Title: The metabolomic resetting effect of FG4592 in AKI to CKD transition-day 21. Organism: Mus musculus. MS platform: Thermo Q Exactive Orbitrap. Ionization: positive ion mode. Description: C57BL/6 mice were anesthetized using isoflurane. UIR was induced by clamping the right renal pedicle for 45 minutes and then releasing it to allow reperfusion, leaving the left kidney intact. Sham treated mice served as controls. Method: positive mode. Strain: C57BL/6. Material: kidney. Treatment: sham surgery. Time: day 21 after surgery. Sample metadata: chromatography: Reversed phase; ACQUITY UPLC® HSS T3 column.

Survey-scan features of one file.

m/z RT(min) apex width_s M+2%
688.9 8.89 2.6e5 11 -
846.1 8.89 2.6e5 14 -
122.1 8.89 1.8e5 35 -
205.1 8.92 2.1e6 9 -
113.0 8.92 1.4e6 23 -
104.1 8.92 1.2e6 128 -
199.2 8.92 1.1e6 20 -
128.1 8.92 1.1e6 18 -
129.1 8.92 8.0e5 12 -
122.5 8.92 4.9e5 11 -
138.1 8.92 4.7e5 49 -
141.1 8.92 3.6e5 18 -
117.1 8.92 2.3e5 12 -
830.4 8.92 2.2e5 8 -
120.0 8.92 2.1e5 9 -
100.1 8.92 1.9e5 9 -
204.1 8.94 3.3e6 6 -
171.1 8.94 2.2e6 12 -
111.1 8.94 1.1e6 21 -
130.1 8.94 6.2e5 15 -
224.1 8.94 3.8e5 6 -
651.2 8.94 2.4e5 9 -
746.2 8.94 2.3e5 36 -
163.0 8.94 2.3e5 47 -
132.1 8.97 3.2e6 11 -
120.1 8.97 7.8e5 41 -
151.1 8.97 4.7e5 15 -
208.1 8.97 3.8e5 6 -
157.0 8.97 3.8e5 9 -
746.5 8.97 2.8e5 24 -
651.1 8.97 2.4e5 12 -
185.1 8.97 2.4e5 24 -
814.1 8.97 2.2e5 12 -
689.0 8.97 2.0e5 26 -
689.2 8.97 2.0e5 9 -
182.2 9.00 2.4e6 5 -
651.1 9.00 3.4e5 8 -
187.1 9.00 3.1e5 17 -
814.0 9.00 2.5e5 33 -
814.4 9.00 2.2e5 14 -
688.9 9.00 2.2e5 17 -
830.2 9.00 1.9e5 14 -
230.1 9.02 5.7e5 5 -
746.5 9.02 2.9e5 27 -
769.1 9.02 2.5e5 20 -
130.2 9.05 2.3e6 6 -
174.1 9.05 5.0e5 6 -
755.1 9.05 2.5e5 18 -
689.1 9.05 1.8e5 26 -
136.1 9.07 9.4e5 12 -
220.1 9.07 4.7e5 8 -
117.1 9.07 2.3e5 12 -
746.6 9.07 2.0e5 23 -
692.0 9.07 1.9e5 24 -
205.1 9.10 2.3e6 18 -
111.1 9.10 1.1e6 9 -
114.1 9.10 1.0e6 27 -
746.3 9.10 3.9e5 15 -
237.2 9.10 2.9e5 26 -
154.1 9.10 2.3e5 15 -
813.9 9.10 2.3e5 23 -
109.1 9.10 2.0e5 10 -
238.1 9.12 1.3e6 6 -
151.1 9.12 5.2e5 15 -
171.1 9.12 4.5e5 4 -
172.1 9.12 2.2e5 32 -
137.1 9.12 1.9e5 8 -
179.1 9.15 1.5e6 12 -
754.9 9.15 2.9e5 15 -
169.1 9.15 2.5e5 11 -
132.1 9.17 3.1e6 7 -
128.1 9.17 8.9e5 9 -
814.3 9.17 2.9e5 18 -
139.0 9.17 2.6e5 44 -
117.1 9.17 2.5e5 9 -
194.1 9.20 7.6e5 15 -
193.0 9.20 6.0e5 129 -
769.4 9.20 2.8e5 30 -
172.1 9.20 2.2e5 27 -
149.1 9.20 2.0e5 30 -
223.1 9.22 4.3e5 9 -
236.2 9.22 4.0e5 6 -
222.1 9.22 3.9e5 7 -
186.1 9.22 3.7e5 6 -
116.1 9.25 1.4e6 15 -
123.1 9.25 1.1e6 7 -
114.1 9.25 4.6e5 35 -
705.3 9.27 2.5e5 7 -
137.1 9.27 1.8e5 20 -
111.1 9.30 1.1e6 23 -
144.1 9.30 8.8e5 6 -
136.1 9.30 8.6e5 6 -
151.1 9.30 5.1e5 8 -
171.1 9.30 4.7e5 9 -
144.1 9.30 4.4e5 12 -
99.1 9.30 2.3e5 12 -
171.1 9.32 2.3e6 15 -
137.0 9.32 2.0e6 6 -
157.0 9.32 4.1e5 8 -
221.1 9.32 3.9e5 38 -
